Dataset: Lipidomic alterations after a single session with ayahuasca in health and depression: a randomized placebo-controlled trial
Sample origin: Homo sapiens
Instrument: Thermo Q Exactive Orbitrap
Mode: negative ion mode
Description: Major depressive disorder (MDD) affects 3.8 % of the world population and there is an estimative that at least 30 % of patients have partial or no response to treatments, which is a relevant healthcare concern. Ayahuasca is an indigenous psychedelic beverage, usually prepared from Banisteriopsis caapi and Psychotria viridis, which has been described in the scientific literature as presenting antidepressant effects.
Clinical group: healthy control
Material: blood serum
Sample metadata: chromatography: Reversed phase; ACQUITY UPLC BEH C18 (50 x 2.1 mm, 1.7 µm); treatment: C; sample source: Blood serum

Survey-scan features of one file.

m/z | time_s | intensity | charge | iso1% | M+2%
365.1372 | 798 | 2.4e5 | - | - | -
516.9514 | 798 | 2.4e5 | - | - | -
408.9062 | 798 | 1.9e5 | - | - | -
526.9872 | 798 | 1.8e5 | - | - | -
437.0277 | 798 | 1.8e5 | - | - | -
285.1709 | 798 | 1.7e5 | - | - | -
178.9783 | 799 | 4.2e5 | - | - | -
358.9461 | 799 | 3.4e5 | - | - | -
208.9347 | 799 | 3.3e5 | - | - | -
785.0075 | 799 | 3.1e5 | - | - | -
250.9816 | 799 | 2.8e5 | - | - | -
656.9671 | 799 | 2.6e5 | - | - | -
402.9975 | 799 | 2.5e5 | - | - | -
440.9496 | 799 | 2.3e5 | - | - | -
197.0820 | 799 | 2.2e5 | - | - | -
412.9501 | 799 | 2.2e5 | - | - | -
251.0536 | 799 | 2.1e5 | - | - | -
173.9575 | 799 | 2.1e5 | - | - | -
172.1425 | 799 | 1.8e5 | - | - | -
519.0313 | 800 | 3.8e5 | - | - | -
449.0980 | 800 | 2.6e5 | - | - | -
328.8846 | 800 | 2.0e5 | - | - | -
455.0137 | 800 | 1.7e5 | - | - | -
242.2208 | 800 | 1.6e5 | - | - | -
141.0215 | 800 | 4.1e5 | - | - | -
318.9951 | 800 | 3.9e5 | - | - | -
560.9886 | 800 | 3.0e5 | - | - | -
424.9523 | 800 | 2.7e5 | - | - | -
452.9400 | 800 | 2.4e5 | - | - | -
406.2883 | 800 | 2.2e5 | - | - | -
818.5909 | 800 | 1.8e5 | - | - | -
448.0377 | 800 | 1.6e5 | - | - | -
258.9842 | 802 | 3.9e5 | - | - | -
197.9631 | 802 | 3.3e5 | - | - | -
342.9489 | 802 | 3.0e5 | - | - | -
489.2480 | 802 | 2.4e5 | - | - | -
260.9817 | 802 | 2.2e5 | - | - | -
309.0319 | 802 | 4.6e5 | - | - | -
209.0043 | 802 | 4.0e5 | - | - | -
613.0024 | 802 | 2.9e5 | - | - | -
516.9348 | 802 | 2.8e5 | - | - | -
188.9718 | 802 | 2.7e5 | - | - | -
678.9585 | 802 | 2.5e5 | - | - | -
285.9939 | 802 | 2.5e5 | - | - | -
131.0713 | 802 | 2.1e5 | - | - | -
254.9611 | 803 | 4.6e5 | - | - | -
541.9730 | 803 | 4.0e5 | - | - | -
205.9620 | 803 | 2.8e5 | - | - | -
314.9279 | 803 | 2.5e5 | - | - | -
418.9687 | 803 | 2.4e5 | - | - | -
260.9461 | 803 | 2.4e5 | - | - | -
386.9826 | 803 | 2.3e5 | - | - | -
183.0330 | 803 | 2.3e5 | - | - | -
270.9749 | 803 | 2.2e5 | - | - | -
211.1338 | 803 | 2.0e5 | - | - | -
351.0161 | 804 | 3.7e5 | - | - | -
509.0051 | 804 | 3.5e5 | - | - | -
462.9691 | 804 | 3.1e5 | - | - | -
129.9757 | 804 | 3.0e5 | - | - | -
256.9462 | 804 | 2.6e5 | - | - | -
255.9490 | 804 | 2.4e5 | - | - | -
336.9519 | 804 | 2.1e5 | - | - | -
461.2394 | 804 | 1.9e5 | - | - | -
423.1791 | 804 | 1.9e5 | - | - | -
516.9842 | 804 | 1.6e5 | - | - | -
650.9507 | 805 | 4.6e5 | - | - | -
590.9394 | 805 | 3.6e5 | - | - | -
584.9913 | 805 | 3.5e5 | - | - | -
336.9664 | 805 | 3.5e5 | - | - | -
498.9661 | 805 | 3.3e5 | - | - | -
286.0032 | 805 | 2.9e5 | - | - | -
412.9502 | 805 | 2.7e5 | - | - | -
598.9541 | 805 | 2.7e5 | - | - | -
510.9669 | 805 | 2.5e5 | - | - | -
592.9212 | 805 | 2.1e5 | - | - | -
180.9401 | 805 | 1.9e5 | - | - | -
605.0241 | 805 | 4.4e5 | - | - | -
427.0021 | 805 | 4.4e5 | - | - | -
610.9952 | 805 | 4.3e5 | - | - | -
510.9183 | 805 | 2.8e5 | - | - | -
502.9883 | 805 | 2.7e5 | - | - | -
748.9194 | 806 | 4.6e5 | - | - | -
203.9827 | 806 | 4.5e5 | - | - | -
830.9207 | 806 | 4.1e5 | - | - | -
518.9660 | 806 | 3.9e5 | - | - | -
301.0021 | 806 | 3.0e5 | - | - | -
189.0073 | 806 | 3.0e5 | - | - | -
367.0288 | 806 | 2.9e5 | - | - | -
738.9606 | 806 | 2.8e5 | - | - | -
832.9122 | 806 | 2.8e5 | - | - | -
346.9965 | 806 | 2.6e5 | - | - | -
454.9409 | 806 | 2.5e5 | - | - | -
220.0107 | 806 | 1.9e5 | - | - | -
196.9515 | 806 | 1.9e5 | - | - | -
232.9788 | 806 | 1.8e5 | - | - | -
754.9367 | 807 | 4.5e5 | - | - | -
238.9896 | 807 | 4.4e5 | - | - | -
434.9481 | 807 | 4.4e5 | - | - | -
542.9918 | 807 | 3.7e5 | - | - | -
287.0446 | 807 | 3.4e5 | - | - | -
189.9795 | 807 | 3.1e5 | - | - | -
606.0263 | 807 | 2.8e5 | - | - | -
576.9464 | 807 | 2.8e5 | - | - | -
352.9180 | 807 | 2.6e5 | - | - | -
774.9856 | 807 | 2.3e5 | - | - | -
734.9364 | 807 | 2.1e5 | - | - | -
380.0052 | 807 | 2.1e5 | - | - | -
141.0615 | 807 | 2.0e5 | - | - | -
428.9152 | 807 | 4.2e5 | - | - | -
416.9740 | 807 | 3.6e5 | - | - | -
204.0264 | 807 | 3.5e5 | - | - | -
157.0356 | 807 | 3.4e5 | - | - | -
552.9703 | 807 | 3.2e5 | - | - | -
361.9896 | 807 | 3.2e5 | - | - | -
385.0021 | 807 | 3.0e5 | - | - | -
198.1135 | 807 | 2.9e5 | - | - | -
617.9588 | 807 | 2.8e5 | - | - | -
234.9757 | 807 | 2.7e5 | - | - | -
750.9095 | 807 | 2.5e5 | - | - | -
445.2442 | 807 | 1.7e5 | - | - | -
814.9442 | 808 | 4.1e5 | - | - | -
221.9994 | 808 | 3.8e5 | - | - | -
344.0388 | 808 | 3.6e5 | - | - | -
492.9609 | 808 | 3.2e5 | - | - | -
601.0066 | 808 | 3.1e5 | - | - | -
206.9804 | 808 | 2.5e5 | - | - | -
365.1373 | 808 | 2.5e5 | - | - | -
346.0009 | 808 | 2.5e5 | - | - | -
763.0129 | 808 | 2.3e5 | - | - | -
535.9566 | 808 | 2.1e5 | - | - | -
339.2904 | 808 | 1.6e5 | - | - | -
618.9777 | 809 | 4.3e5 | - | - | -
472.9693 | 809 | 4.1e5 | - | - | -
366.0335 | 809 | 3.5e5 | - | - | -
451.2109 | 809 | 2.6e5 | - | - | -
636.9750 | 809 | 2.6e5 | - | - | -
125.0971 | 809 | 2.3e5 | - | - | -
382.9825 | 809 | 1.9e5 | - | - | -
330.9471 | 809 | 1.8e5 | - | - | -
389.2183 | 809 | 1.4e5 | - | - | -
777.6162 | 810 | 4.2e5 | - | - | -
753.5670 | 810 | 4.1e5 | - | - | -
732.9453 | 810 | 3.3e5 | - | - | -
345.0347 | 810 | 2.8e5 | - | - | -
409.1637 | 810 | 2.6e5 | - | - | -
425.0406 | 810 | 2.6e5 | - | - | -
429.2131 | 810 | 2.5e5 | - | - | -
467.2056 | 810 | 2.5e5 | - | - | -
276.9315 | 810 | 2.4e5 | - | - | -
838.9996 | 810 | 2.3e5 | - | - | -
423.1795 | 810 | 2.3e5 | - | - | -
361.1868 | 810 | 2.1e5 | - | - | -
343.1763 | 810 | 1.7e5 | - | - | -
174.9924 | 810 | 4.2e5 | - | - | -
376.9874 | 810 | 4.0e5 | - | - | -
912.9219 | 810 | 2.2e5 | - | - | -
419.2288 | 810 | 2.1e5 | - | - | -
552.2661 | 810 | 1.9e5 | - | - | -
375.2387 | 810 | 1.7e5 | - | - | -
860.9929 | 811 | 3.0e5 | - | - | -
363.0077 | 811 | 2.6e5 | - | - | -
194.9279 | 811 | 2.4e5 | - | - | -
125.9000 | 811 | 2.0e5 | - | - | -
700.9802 | 811 | 1.6e5 | - | - | -
536.9744 | 812 | 3.8e5 | - | - | -
415.2338 | 812 | 3.0e5 | - | - | -
312.1723 | 812 | 2.5e5 | - | - | -
362.0157 | 812 | 2.4e5 | - | - | -
459.2600 | 812 | 2.0e5 | - | - | -
317.1969 | 812 | 1.6e5 | - | - | -
219.9991 | 813 | 3.3e5 | - | - | -
217.1080 | 813 | 2.7e5 | - | - | -
117.0557 | 813 | 2.0e5 | - | - | -
264.1606 | 813 | 1.5e5 | - | - | -
494.2242 | 814 | 2.0e5 | - | - | -
403.2335 | 814 | 1.4e5 | - | - | -
643.5547 | 815 | 3.4e5 | - | - | -
683.5939 | 815 | 2.8e5 | 1 | 63 | -
473.2757 | 815 | 1.9e5 | - | - | -
517.3016 | 815 | 1.6e5 | - | - | -
285.0334 | 815 | 1.5e5 | - | - | -
285.2070 | 815 | 1.5e5 | - | - | -
155.9468 | 815 | 1.3e5 | - | - | -
128.0354 | 815 | 1.0e5 | - | - | -
264.9462 | 816 | 3.7e5 | - | - | -
216.9859 | 816 | 2.7e5 | - | - | -
241.1807 | 816 | 1.9e5 | - | - | -
417.2493 | 816 | 1.5e5 | - | - | -
508.2407 | 816 | 1.2e5 | - | - | -
236.9713 | 816 | 1.1e5 | - | - | -
670.5740 | 816 | 3.9e5 | - | - | -
687.5719 | 816 | 3.6e5 | - | - | -
671.5773 | 816 | 2.7e5 | - | - | -
566.2813 | 816 | 1.8e5 | - | - | -
478.2293 | 816 | 1.8e5 | - | - | -
417.3214 | 816 | 1.6e5 | - | - | -
229.1442 | 816 | 1.2e5 | - | - | -
475.2549 | 817 | 2.0e5 | - | - | -
401.2180 | 817 | 1.8e5 | - | - | -
183.0330 | 817 | 1.1e5 | - | - | -
489.2706 | 818 | 2.0e5 | - | - | -
503.2863 | 818 | 1.9e5 | - | - | -
433.2444 | 818 | 1.9e5 | - | - | -
145.0870 | 818 | 1.7e5 | - | - | -
257.0518 | 818 | 1.6e5 | - | - | -
359.2076 | 818 | 1.5e5 | - | - | -
471.2596 | 818 | 1.3e5 | - | - | -
461.2762 | 818 | 1.2e5 | - | - | -
361.1866 | 818 | 1.1e5 | - | - | -
136.8631 | 819 | 3.4e5 | - | - | -
333.1557 | 819 | 1.6e5 | - | - | -
379.9885 | 819 | 1.4e5 | - | - | -
188.9719 | 819 | 1.1e5 | - | - | -
129.9757 | 819 | 1.0e5 | - | - | -
379.1974 | 819 | 1.4e5 | - | - | -
447.2239 | 819 | 1.2e5 | - | - | -
457.2808 | 819 | 1.1e5 | - | - | -
141.0112 | 820 | 3.5e5 | - | - | -
131.0713 | 820 | 2.0e5 | - | - | -
601.0071 | 820 | 2.0e5 | - | - | -
365.1367 | 820 | 1.6e5 | - | - | -
213.1137 | 820 | 1.5e5 | - | - | -
461.2390 | 820 | 1.4e5 | - | - | -
287.1135 | 820 | 1.2e5 | - | - | -
141.0123 | 821 | 2.8e5 | - | - | -
536.2714 | 821 | 2.0e5 | - | - | -
139.0765 | 821 | 1.7e5 | - | - | -
198.1134 | 821 | 1.0e5 | - | - | -
340.2031 | 821 | 1.0e5 | - | - | -
531.2807 | 821 | 9.6e4 | - | - | -
137.0356 | 821 | 8.1e4 | - | - | -
224.0233 | 821 | 1.6e5 | - | - | -
103.0401 | 821 | 1.0e5 | - | - | -
141.0263 | 821 | 8.2e4 | - | - | -
167.0712 | 822 | 9.1e4 | - | - | -
285.1346 | 823 | 1.2e5 | - | - | -
157.9943 | 823 | 9.3e4 | - | - | -
257.1761 | 823 | 8.6e4 | - | - | -
241.0388 | 823 | 7.0e4 | - | - | -
174.0019 | 824 | 2.6e5 | - | - | -
173.0818 | 824 | 2.6e5 | - | - | -
301.1292 | 824 | 1.2e5 | - | - | -
225.1495 | 824 | 8.2e4 | - | - | -
171.0274 | 824 | 1.4e5 | - | - | -
113.0244 | 824 | 9.8e4 | - | - | -
221.0664 | 825 | 3.3e5 | - | - | -
173.1182 | 825 | 2.0e5 | - | - | -
516.9226 | 825 | 1.5e5 | - | - | -
336.9399 | 825 | 9.7e4 | - | - | -
301.2021 | 825 | 9.0e4 | - | - | -
122.0248 | 825 | 8.7e4 | - | - | -
253.1444 | 825 | 7.8e4 | - | - | -
299.2226 | 825 | 7.7e4 | - | - | -
358.9346 | 826 | 3.9e5 | - | - | -
352.9173 | 826 | 3.3e5 | - | - | -
434.9198 | 826 | 3.0e5 | - | - | -
247.0136 | 826 | 1.9e5 | - | - | -
440.9372 | 826 | 1.8e5 | - | - | -
283.2279 | 826 | 1.0e5 | - | - | -
325.2386 | 826 | 8.5e4 | - | - | -
100.9336 | 826 | 7.5e4 | - | - | -
178.9632 | 827 | 3.3e5 | - | - | -
117.0194 | 827 | 3.2e5 | - | - | -
197.9631 | 827 | 2.5e5 | - | - | -
282.9483 | 827 | 1.9e5 | - | - | -
260.9538 | 827 | 9.2e4 | - | - | -
178.9506 | 827 | 1.6e5 | - | - | -
775.6119 | 827 | 1.4e5 | - | - | -
225.7959 | 827 | 1.1e5 | - | - | -
449.0977 | 827 | 1.0e5 | - | - | -
315.1811 | 827 | 9.2e4 | - | - | -
211.0977 | 828 | 7.3e4 | - | - | -
223.7982 | 829 | 2.0e5 | - | - | -
147.9630 | 829 | 1.4e5 | - | - | -
255.0876 | 829 | 7.3e4 | - | - | -
148.9701 | 830 | 1.9e5 | - | - | -
221.8004 | 830 | 1.7e5 | - | - | -
200.1736 | 831 | 7.4e4 | - | - | -
411.3480 | 833 | 8.3e4 | - | - | -
270.0882 | 833 | 7.2e4 | - | - | -
